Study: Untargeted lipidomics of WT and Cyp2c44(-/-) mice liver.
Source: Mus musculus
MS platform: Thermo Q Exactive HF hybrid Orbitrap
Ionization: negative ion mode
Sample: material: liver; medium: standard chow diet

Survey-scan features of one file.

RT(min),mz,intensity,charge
3.81,331.2052,6.6e5,1
3.81,394.1460,5.9e5,-
3.81,591.4632,5.6e5,1
3.81,409.2964,2.9e5,1
3.81,440.1512,2.4e5,1
3.81,430.1225,1.5e5,-
3.81,287.2234,1.1e5,-
3.83,538.3157,1.5e6,1
3.83,578.2890,3.4e5,1
3.83,607.4585,2.1e5,1
3.83,639.4636,1.4e5,1
3.85,355.2860,7.4e5,-
3.85,555.2728,5.9e5,1
3.85,411.1487,4.3e5,1
3.85,379.2084,2.1e5,1
3.85,588.3305,1.9e5,-
3.85,485.3279,1.8e5,-
3.85,241.1812,1.8e5,-
3.85,500.2092,1.1e5,-
3.87,347.1997,3.4e5,-
3.87,331.2287,1.6e5,-
3.87,315.1971,1.3e5,-
3.88,353.2007,1.8e5,-
3.88,291.1972,1.6e5,-
3.90,460.3286,4.0e5,1
3.90,356.2894,2.0e5,-
3.90,301.2177,1.5e5,-
3.92,341.2337,5.9e5,1
3.92,507.2731,5.6e5,1
3.92,381.3015,2.4e5,-
3.92,522.2623,1.6e5,-
3.92,221.1548,1.6e5,-
3.92,886.5606,1.3e5,-
3.92,424.2477,1.1e5,-
3.92,411.2759,1.1e5,-
3.94,862.5613,1.6e6,1
3.94,361.2391,8.3e5,1
3.94,602.3024,8.0e5,1
3.94,353.2703,6.0e5,1
3.94,335.2235,5.7e5,1
3.94,612.6087,4.9e5,1
3.94,483.3336,3.1e5,1
3.94,425.2919,2.5e5,1
3.94,726.3106,2.5e5,1
3.94,1429.8928,2.1e5,-
3.94,453.3230,1.8e5,-
3.94,539.3585,1.7e5,-
3.94,469.3171,1.5e5,-
3.94,395.2804,1.5e5,-
3.94,481.3175,1.2e5,-
3.94,277.1812,1.1e5,-
3.96,878.5561,1.5e6,1
3.96,680.3182,1.1e6,1
3.96,317.2127,7.0e5,1
3.96,552.3101,6.7e5,1
3.96,450.2632,4.5e5,1
3.96,373.2023,1.9e5,-
3.96,485.3490,1.6e5,-
3.96,629.3204,1.5e5,-
3.96,553.3752,1.4e5,1
3.96,445.2084,1.3e5,-
3.96,523.3646,1.3e5,-
3.96,1445.8887,1.1e5,-
3.96,696.2924,1.1e5,-
3.96,627.3744,1.0e5,-
3.98,910.5612,3.2e5,1
3.98,455.3384,2.3e5,1
3.98,500.2792,1.6e5,-
4.00,410.2375,1.2e6,1
4.00,343.2481,1.2e5,-
4.00,433.2810,1.2e5,-
4.02,271.2280,6.7e5,1
4.04,621.3043,3.8e5,1
4.04,582.2845,3.7e5,1
4.04,397.1689,1.2e5,-
4.06,321.2441,2.5e5,-
4.06,299.2596,2.0e5,-
4.06,381.2652,1.9e5,-
4.06,398.2997,1.5e5,-
4.06,569.3690,1.4e5,-
4.06,443.1539,1.2e5,-
4.06,300.9606,1.1e5,-
4.07,592.2658,1.1e6,1
4.07,267.1966,8.8e5,1
4.07,1574.8500,6.8e5,1
4.07,624.2022,4.3e5,1
4.07,249.1497,3.8e5,-
4.07,1071.5456,2.2e5,1
4.07,638.2631,2.0e5,-
4.07,513.3433,1.9e5,-
4.07,434.2373,1.7e5,-
4.07,571.3848,1.6e5,-
4.07,404.3018,1.3e5,-
4.07,608.2387,1.2e5,-
4.09,521.3037,7.9e5,-
4.09,522.3004,2.5e5,-
4.09,525.5067,2.1e5,-
4.09,397.2267,1.8e5,-
4.09,315.1970,1.6e5,-
4.09,328.2371,1.2e5,-
